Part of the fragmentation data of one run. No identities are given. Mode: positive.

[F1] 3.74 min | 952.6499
# M/Z	Height
100.0683	36
338.2328	23
437.3075	52
538.3578	40
637.4323	47
708.4687	100
709.4712	43
821.5532	44
822.5597	24
952.6525	84

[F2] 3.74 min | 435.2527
# M/Z	Height
116.0300	8
151.0896	31
179.0886	12
207.0874	100
208.0892	15
222.0859	10
229.1316	7
335.1812	35
433.2123	8
435.2564	10

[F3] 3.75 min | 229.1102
# M/Z	Height
103.0106	11
105.0273	89
106.0303	9
110.0069	18
125.0327	100
126.0347	11
161.0370	10
184.0486	10
210.0668	16
229.1102	25

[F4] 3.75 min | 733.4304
# M/Z	Height
148.0427	9
229.1315	8
233.1423	28
235.1218	13
261.1393	18
730.3010	9
730.3708	12
731.3159	13
731.4034	11
733.4316	100

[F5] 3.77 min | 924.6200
# M/Z	Height
310.1982	45
377.1721	21
409.2748	21
439.3208	29
510.3269	36
591.3868	25
609.4009	25
680.4344	41
793.5234	25
924.6218	100

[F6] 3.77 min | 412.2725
# M/Z	Height
70.0143	25
86.0494	15
151.0424	11
154.0896	100
182.0891	99
183.0911	11
299.1820	12
410.1809	24
410.2614	19
412.2770	21

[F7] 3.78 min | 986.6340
# M/Z	Height
180.0728	3
293.1669	3
364.2493	2
392.2449	2
493.2943	3
555.3709	2
663.4095	3
983.4725	2
984.5231	3
986.6382	100

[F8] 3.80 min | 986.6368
# M/Z	Height
180.0726	2
293.1692	3
442.2839	2
493.2968	2
555.3731	3
574.3583	2
983.4745	2
984.4618	2
984.5184	2
986.6369	100

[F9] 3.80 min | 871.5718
# M/Z	Height
213.1343	30
227.1526	18
320.1461	62
326.2302	82
327.2332	17
340.2462	21
439.3213	100
440.3248	23
552.4105	55
553.4141	18

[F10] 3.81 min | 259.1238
# M/Z	Height
135.0538	38
149.0730	100
163.0932	48
186.0632	31
216.0759	35
229.0742	54
243.0896	79
244.0992	39
257.1097	32
259.1234	83

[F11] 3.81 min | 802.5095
# M/Z	Height
86.0491	6
120.0413	4
263.1555	12
291.1540	5
517.3358	4
630.4256	8
799.3272	4
800.3339	6
800.4250	4
802.5132	100

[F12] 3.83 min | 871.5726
# M/Z	Height
213.1350	37
227.1521	19
320.1465	66
326.2307	96
340.2475	20
411.3253	17
439.3218	100
440.3251	27
552.4109	61
553.4132	20

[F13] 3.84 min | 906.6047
# M/Z	Height
291.1526	43
310.1979	63
390.2290	44
393.2406	67
409.2724	41
491.2819	55
492.3123	100
591.3853	52
661.3946	81
906.6064	96

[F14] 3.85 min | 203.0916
# M/Z	Height
121.0362	71
135.0544	35
145.0414	38
146.0490	32
159.0345	27
159.0593	92
160.0683	39
161.0742	36
174.0625	30
203.0919	100

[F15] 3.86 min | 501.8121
# M/Z	Height
86.0493	100
120.0413	22
132.0647	26
152.0740	27
180.0710	19
245.1645	42
489.3022	19
499.2205	42
500.1992	49
500.2378	47

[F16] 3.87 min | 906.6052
# M/Z	Height
150.0578	19
292.1849	34
310.1975	33
393.2395	27
491.2823	25
492.3137	32
591.3837	28
661.3937	38
662.4236	21
906.6100	100

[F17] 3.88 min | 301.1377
# M/Z	Height
91.0091	17
105.0281	15
111.0505	20
137.0238	15
138.0422	19
153.0694	100
240.0812	15
282.0951	20
299.1274	19
301.1380	42

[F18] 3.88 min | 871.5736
# M/Z	Height
213.1354	48
320.1464	63
326.2299	73
340.2462	22
357.1892	26
439.3204	100
440.3232	26
552.4107	58
868.4994	23
869.4632	26

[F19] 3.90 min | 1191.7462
# M/Z	Height
310.1974	23
510.3272	20
581.3669	15
591.3889	19
609.3981	22
680.4366	44
793.5217	32
794.5225	22
906.6074	21
1191.7487	100

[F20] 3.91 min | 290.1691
# M/Z	Height
80.9858	14
150.0226	13
204.0512	14
230.0920	9
242.0983	10
248.1189	100
249.1216	19
270.0958	10
288.1077	16
290.1682	32

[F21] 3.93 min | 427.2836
# M/Z	Height
80.9846	15
86.0501	100
136.0267	16
156.0698	29
200.0472	24
202.0622	17
328.1315	20
425.1700	19
425.2002	19
425.2316	16

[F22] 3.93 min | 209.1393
# M/Z	Height
111.0143	48
111.0494	9
124.0246	31
139.0512	100
140.0525	8
151.0537	10
153.0688	32
168.0519	6
179.0886	7
209.1390	19

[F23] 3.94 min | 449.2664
# M/Z	Height
80.9842	9
151.0435	9
195.0603	14
221.1053	16
259.0868	11
266.1606	10
446.1908	14
447.1849	19
447.2232	16
449.2672	100

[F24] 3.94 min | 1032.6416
# M/Z	Height
86.0492	7
1028.6077	5
1029.4104	7
1029.5137	10
1029.6447	10
1030.3792	6
1030.4565	12
1030.5226	13
1030.6655	22
1032.6445	100

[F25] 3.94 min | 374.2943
# M/Z	Height
95.0053	5
174.0639	3
214.0978	4
216.0790	6
269.0853	4
283.0771	4
356.1346	4
372.1559	8
372.2770	25
374.2951	100

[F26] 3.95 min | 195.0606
# M/Z	Height
83.0126	6
110.0298	20
123.0040	12
138.0304	100
139.0334	9
195.0609	29

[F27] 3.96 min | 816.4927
# M/Z	Height
136.0397	99
235.0856	12
245.1649	12
338.1950	50
473.2714	33
501.2678	100
502.2708	28
572.3080	95
573.3113	30
685.3967	17

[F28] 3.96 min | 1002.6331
# M/Z	Height
390.2307	3
489.3040	4
572.3445	3
590.3600	3
671.4172	4
689.4213	2
760.4642	6
873.5475	3
1000.4932	2
1002.6331	100

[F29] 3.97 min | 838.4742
# M/Z	Height
136.0394	2
338.1945	1
501.2659	2
679.3782	1
725.3885	9
726.3939	4
727.3983	1
835.4221	1
836.4257	1
838.4763	100

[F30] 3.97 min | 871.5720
# M/Z	Height
136.0398	25
213.1363	37
320.1471	72
326.2292	82
340.2498	26
439.2481	25
439.3224	100
520.3101	28
552.4097	60
609.3631	34

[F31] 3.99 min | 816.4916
# M/Z	Height
86.0499	15
136.0396	100
245.1650	12
338.1953	46
473.2716	28
501.2675	82
502.2706	24
572.3072	73
573.3114	24
685.3947	12

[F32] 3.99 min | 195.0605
# M/Z	Height
83.0127	5
108.9983	4
110.0300	21
123.0039	11
133.0156	4
134.0234	4
138.0304	100
139.0346	6
195.0609	27

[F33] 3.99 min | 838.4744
# M/Z	Height
725.3862	9
726.3844	4
727.4003	1
835.3036	1
835.3992	2
835.5256	2
836.3708	3
836.4246	2
836.5020	2
838.4751	100

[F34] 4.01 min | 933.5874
# M/Z	Height
86.0503	5
136.0399	4
211.1185	3
247.1590	7
320.1480	5
930.4744	4
930.5674	6
931.5117	6
931.5804	5
933.5887	100

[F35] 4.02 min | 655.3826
# M/Z	Height
70.0141	19
183.1206	62
184.1235	7
211.1191	30
228.1477	80
229.1502	11
281.1319	100
282.1356	13
428.2117	25
525.2679	9

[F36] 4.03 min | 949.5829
# M/Z	Height
263.1558	5
291.1548	3
309.2035	2
320.1450	2
422.2945	2
602.4285	2
630.4225	6
631.4267	3
947.5627	2
949.5842	100

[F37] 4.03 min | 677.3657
# M/Z	Height
86.0488	3
120.0416	3
207.0881	3
422.1970	3
494.2696	12
495.2737	4
674.3289	3
675.2858	3
675.3546	3
677.3664	100

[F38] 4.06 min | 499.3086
# M/Z	Height
86.0500	100
120.0420	15
142.1255	14
156.0707	27
157.1003	20
195.0611	22
245.1630	25
255.1140	25
496.2344	15
497.2296	16

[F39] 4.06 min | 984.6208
# M/Z	Height
390.2275	4
393.2384	3
489.3002	6
570.3268	6
572.3448	12
669.4019	3
671.4164	9
742.4527	5
982.6029	3
984.6227	100

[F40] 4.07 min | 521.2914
# M/Z	Height
195.0604	5
208.0729	8
295.1103	32
338.1939	5
362.1947	12
408.2033	79
409.2049	13
519.2333	7
519.3134	6
521.2923	100

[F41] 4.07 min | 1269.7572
# M/Z	Height
489.3051	2
671.4230	2
689.4316	3
751.4775	2
760.4657	4
761.4716	2
873.5469	2
874.5537	2
1267.7062	2
1269.7595	100

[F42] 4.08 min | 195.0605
# M/Z	Height
83.0135	6
110.0302	20
123.0040	9
138.0305	100
139.0328	8
195.0607	30

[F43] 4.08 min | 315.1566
# M/Z	Height
105.0280	6
137.0340	4
138.0434	22
151.0518	6
152.0610	5
167.0868	100
168.0900	10
271.1622	9
315.1560	13

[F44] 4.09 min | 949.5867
# M/Z	Height
338.1945	12
406.2630	9
437.2706	12
519.3506	13
520.3085	10
538.3215	8
619.3814	17
632.4399	6
708.4320	14
949.5851	100

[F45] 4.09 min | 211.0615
# M/Z	Height
124.0249	25
139.0506	54
167.0308	26
168.0450	15
169.0451	89
170.0503	25
193.0484	100
194.0527	24
209.1399	22
211.0608	56

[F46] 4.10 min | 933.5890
# M/Z	Height
86.0497	3
247.1603	9
275.1582	3
309.2007	2
320.1471	3
930.4929	4
930.5649	3
931.3458	2
931.4957	4
933.5881	100

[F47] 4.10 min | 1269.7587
# M/Z	Height
489.3024	7
590.3557	7
671.4151	7
689.4257	11
760.4620	19
761.4660	13
873.5524	13
874.5525	9
986.6377	7
1269.7585	100

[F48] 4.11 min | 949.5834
# M/Z	Height
338.1941	8
406.2610	8
437.2697	8
519.3516	11
520.3118	8
619.3812	11
630.4220	8
632.4382	5
708.4324	9
949.5845	100

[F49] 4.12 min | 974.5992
# M/Z	Height
338.1957	1
438.2756	1
521.3140	1
620.3856	2
709.4380	2
710.4351	1
861.5157	2
971.5557	1
972.5388	2
974.5980	100

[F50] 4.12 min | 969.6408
# M/Z	Height
338.1951	55
437.2697	69
520.3096	50
538.3218	46
619.3823	100
620.3846	37
637.3930	35
708.4344	91
709.4363	37
821.5221	37

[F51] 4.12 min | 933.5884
# M/Z	Height
86.0496	7
211.1197	5
247.1596	10
309.2042	5
930.3940	5
930.5054	8
931.3877	5
931.4230	5
931.4985	8
933.5894	100

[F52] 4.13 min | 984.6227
# M/Z	Height
267.1905	4
344.1531	6
390.2313	4
570.3307	6
572.3467	9
612.3199	5
671.4127	6
742.4572	5
981.5713	6
984.6223	100

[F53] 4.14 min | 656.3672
# M/Z	Height
70.0144	12
183.1211	3
229.1323	100
230.1353	12
281.1321	46
282.1348	6
428.2113	4

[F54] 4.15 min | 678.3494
# M/Z	Height
86.0496	3
120.0419	3
229.1336	3
382.1653	4
422.1995	4
495.2532	8
496.2573	3
565.2628	30
566.2647	9
678.3506	100

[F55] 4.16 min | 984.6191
# M/Z	Height
229.1301	6
344.1515	8
570.3305	9
572.3422	6
980.5979	5
981.5032	7
981.5925	8
982.5071	6
982.5670	5
984.6234	100

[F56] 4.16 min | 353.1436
# M/Z	Height
137.0218	9
188.0435	9
227.0765	8
242.0974	10
295.0985	10
310.1302	9
336.1464	10
351.1260	14
351.1719	13
353.1447	100

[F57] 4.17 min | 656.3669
# M/Z	Height
70.0140	17
86.0485	5
184.0784	7
229.1320	100
230.1361	11
281.1321	51
282.1359	7
428.2058	5
654.2724	6
654.3182	5

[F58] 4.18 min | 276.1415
# M/Z	Height
98.9308	4
110.0188	13
123.0271	3
166.0918	100
167.0962	13
196.0630	3
219.0424	3
274.1256	3
276.1408	9

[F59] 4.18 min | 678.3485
# M/Z	Height
86.0493	13
207.0896	9
229.1332	25
495.2553	7
565.2643	24
566.2689	8
675.3638	9
676.2927	9
676.3636	7
678.3503	100

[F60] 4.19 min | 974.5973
# M/Z	Height
120.0426	4
320.1468	5
354.2269	4
377.1702	6
467.3148	7
734.4551	4
971.5076	6
972.3824	4
972.4880	7
974.6006	100

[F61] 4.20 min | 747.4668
# M/Z	Height
86.0490	12
120.0423	8
136.0396	10
229.1328	13
239.1203	9
378.2247	7
744.3643	11
745.3232	16
745.3873	14
747.4671	100

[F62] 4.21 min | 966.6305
# M/Z	Height
310.1984	41
352.2131	50
393.2401	49
451.2843	62
534.3258	40
581.3663	47
633.3985	100
722.4488	77
963.6019	51
964.6069	43

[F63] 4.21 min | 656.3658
# M/Z	Height
70.0142	12
86.0489	6
229.1318	100
230.1361	11
249.1761	8
281.1327	52
282.1338	9
428.2100	7
654.3027	7
656.3651	6

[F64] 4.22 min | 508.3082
# M/Z	Height
150.0583	40
178.0557	37
195.0615	61
219.1249	20
236.1170	65
264.1149	16
349.2110	100
350.2171	21
506.1977	16
508.3102	51

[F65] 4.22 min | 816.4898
# M/Z	Height
86.0499	36
136.0396	100
338.1957	40
473.2725	43
501.2679	60
502.2611	46
572.3052	62
573.3024	35
814.4478	22
816.4805	26

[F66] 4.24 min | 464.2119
# M/Z	Height
136.0392	11
165.0229	4
182.0538	7
187.0584	100
188.0617	9
193.1067	13
221.1039	9
246.1279	5
255.1301	14
464.2124	33

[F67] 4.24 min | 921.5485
# M/Z	Height
86.0500	4
211.1220	3
267.1864	5
320.1466	3
468.3166	3
774.4901	4
775.4869	3
918.5104	6
919.4858	7
921.5516	100

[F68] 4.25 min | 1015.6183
# M/Z	Height
320.1459	33
357.1911	70
470.2819	74
471.2826	27
483.2799	19
583.3695	100
584.3726	37
696.4544	51
697.4603	17
1012.6454	19

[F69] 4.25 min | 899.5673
# M/Z	Height
86.0494	11
241.1337	12
320.1461	34
326.2301	10
354.2266	94
355.2303	17
433.2377	10
467.3177	100
468.3217	28
580.4067	32

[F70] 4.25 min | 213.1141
# M/Z	Height
121.0358	19
122.0453	100
130.0293	14
156.0461	9
168.0499	10
169.0450	22
171.0587	14
193.0484	22
198.0635	12
213.1147	28

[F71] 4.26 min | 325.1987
# M/Z	Height
105.0278	21
136.0759	27
138.0920	100
187.0594	17
251.1912	32
256.0798	21
267.1023	17
282.0929	16
297.2007	92
323.1229	25

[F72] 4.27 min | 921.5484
# M/Z	Height
267.1878	3
320.1452	2
354.2298	2
355.2302	2
468.3219	2
491.2863	2
774.4823	6
918.5011	6
919.5102	7
921.5493	100

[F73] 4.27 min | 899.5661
# M/Z	Height
86.0494	18
241.1339	12
320.1465	36
326.2299	11
354.2273	100
355.2308	19
467.3176	86
468.3208	24
580.4073	27
581.4073	9

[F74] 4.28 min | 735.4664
# M/Z	Height
86.0502	4
228.1482	4
229.1329	8
620.3631	9
622.3810	12
623.3802	4
732.3186	3
733.3455	9
733.4509	60
735.4652	100

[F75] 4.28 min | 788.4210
# M/Z	Height
86.0497	8
211.1172	4
279.1183	4
279.1504	4
717.3848	7
718.3835	4
785.4006	6
786.3119	9
786.4140	10
788.4229	100

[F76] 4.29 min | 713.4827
# M/Z	Height
183.0859	28
198.1214	32
281.1694	42
297.1652	100
299.1783	56
380.2416	47
396.2426	68
398.2553	67
469.2973	58
711.3223	29

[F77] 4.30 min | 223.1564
# M/Z	Height
83.0131	10
110.0053	7
111.0138	100
124.0231	5
138.0436	16
153.0684	68
160.9716	8
180.0974	11
181.1037	17
223.1566	28

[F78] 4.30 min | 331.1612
# M/Z	Height
80.9863	16
95.0080	14
127.0006	71
149.0261	17
152.0617	30
181.1041	100
201.0692	14
203.0885	14
312.1440	14
329.1391	16

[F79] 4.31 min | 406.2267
# M/Z	Height
80.9863	12
108.0021	15
131.0490	13
188.0417	17
240.0813	13
252.0826	11
254.0987	13
404.1736	18
404.2133	28
406.2295	100

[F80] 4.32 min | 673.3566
# M/Z	Height
120.0418	15
295.1509	10
301.1365	11
329.1375	13
371.1564	12
442.2263	9
670.3304	13
671.2705	8
671.3328	11
673.3591	100

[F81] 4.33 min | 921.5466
# M/Z	Height
211.1899	6
267.1884	21
320.1465	5
380.2826	3
493.3699	5
606.4579	4
774.4770	6
918.4937	4
919.5086	4
921.5494	100

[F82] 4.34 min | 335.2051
# M/Z	Height
95.0051	15
116.9450	13
187.0617	20
210.0645	17
219.0882	28
253.0704	14
261.0867	15
333.1108	21
333.1644	18
335.2041	100

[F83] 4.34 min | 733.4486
# M/Z	Height
120.0413	11
229.1303	6
335.2069	10
620.3625	17
621.3644	6
730.4323	6
731.3359	6
731.3810	9
731.4694	63
733.4517	100

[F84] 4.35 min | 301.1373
# M/Z	Height
95.0049	10
118.0250	22
176.0417	10
187.0584	100
188.0616	12
190.0604	8
215.0595	8
256.1083	8
284.1401	10
299.1520	10

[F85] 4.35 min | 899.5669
# M/Z	Height
86.0497	12
241.1344	10
320.1458	38
326.2290	14
354.2266	98
355.2294	18
467.3166	100
468.3199	23
580.4066	27
581.4084	10

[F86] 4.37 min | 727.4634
# M/Z	Height
72.0303	12
295.1491	21
313.1613	50
384.2406	12
394.2243	63
395.2279	15
412.2361	100
413.2398	21
483.2769	77
484.2804	19

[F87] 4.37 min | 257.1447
# M/Z	Height
96.9961	12
98.9316	28
105.0276	84
123.0169	12
124.0239	39
134.9592	12
137.0348	39
153.0694	100
228.1005	16
257.1444	69

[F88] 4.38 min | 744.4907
# M/Z	Height
185.1002	10
295.1509	12
313.1604	36
394.2238	45
412.2361	97
413.2385	17
483.2767	100
484.2806	33
596.3633	17
636.3600	32

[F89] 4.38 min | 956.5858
# M/Z	Height
297.1637	8
320.1465	8
410.2558	15
522.3149	6
523.3491	12
646.3786	5
952.5605	5
953.5652	13
954.5561	8
956.5876	100

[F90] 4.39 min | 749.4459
# M/Z	Height
235.1221	1
523.2701	3
590.3527	2
592.3293	1
618.3474	1
636.3604	14
637.3605	5
705.4204	2
746.4655	2
749.4467	100

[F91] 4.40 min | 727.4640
# M/Z	Height
72.0302	13
185.1008	13
295.1493	21
313.1613	44
394.2253	60
395.2273	17
412.2366	100
413.2405	21
483.2765	77
484.2804	20

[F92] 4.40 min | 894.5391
# M/Z	Height
320.1456	2
327.2137	2
354.2296	1
440.3074	1
441.3105	2
635.3777	1
747.4701	4
748.4706	2
892.5236	2
894.5402	100

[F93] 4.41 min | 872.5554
# M/Z	Height
86.0498	13
320.1468	50
321.1508	9
327.2142	100
328.2179	18
433.2362	8
440.3054	89
441.3091	24
553.3958	24
554.3972	8

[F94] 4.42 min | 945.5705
# M/Z	Height
320.1462	1
327.2124	2
377.1726	2
440.3045	2
575.3388	1
591.3571	1
680.4093	1
832.4873	3
833.4919	1
945.5715	100

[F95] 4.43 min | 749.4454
# M/Z	Height
398.2304	1
523.2716	1
590.3508	2
618.3439	2
636.3585	14
637.3615	4
705.4171	1
746.4516	2
747.4418	1
749.4461	100

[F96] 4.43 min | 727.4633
# M/Z	Height
72.0300	13
185.1003	12
295.1498	20
313.1618	41
394.2247	57
395.2280	12
412.2364	100
413.2411	19
483.2779	77
484.2805	18

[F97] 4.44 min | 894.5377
# M/Z	Height
86.0503	3
216.0789	3
320.1459	4
354.2271	2
467.3133	3
747.4690	6
748.4606	3
891.5176	3
892.5267	5
894.5385	100

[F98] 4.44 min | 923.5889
# M/Z	Height
309.1652	60
408.2404	72
491.2822	96
492.2854	27
509.2929	61
590.3547	100
591.3565	35
608.3657	43
679.4064	82
680.4062	31

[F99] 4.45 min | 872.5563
# M/Z	Height
86.0496	14
320.1469	53
321.1488	9
327.2141	99
328.2181	16
433.2360	11
440.3054	100
441.3082	29
553.3937	31
554.3952	11

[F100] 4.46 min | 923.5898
# M/Z	Height
309.1658	53
408.2414	60
491.2813	83
492.2846	24
509.2935	50
590.3535	100
591.3564	35
608.3652	41
679.4042	82
680.4061	31

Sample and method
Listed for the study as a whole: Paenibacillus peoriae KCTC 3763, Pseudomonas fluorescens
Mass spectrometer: impact HD
Material: ground coffee culture extract
Time: day 1
Extract: 50% methanol in water
Data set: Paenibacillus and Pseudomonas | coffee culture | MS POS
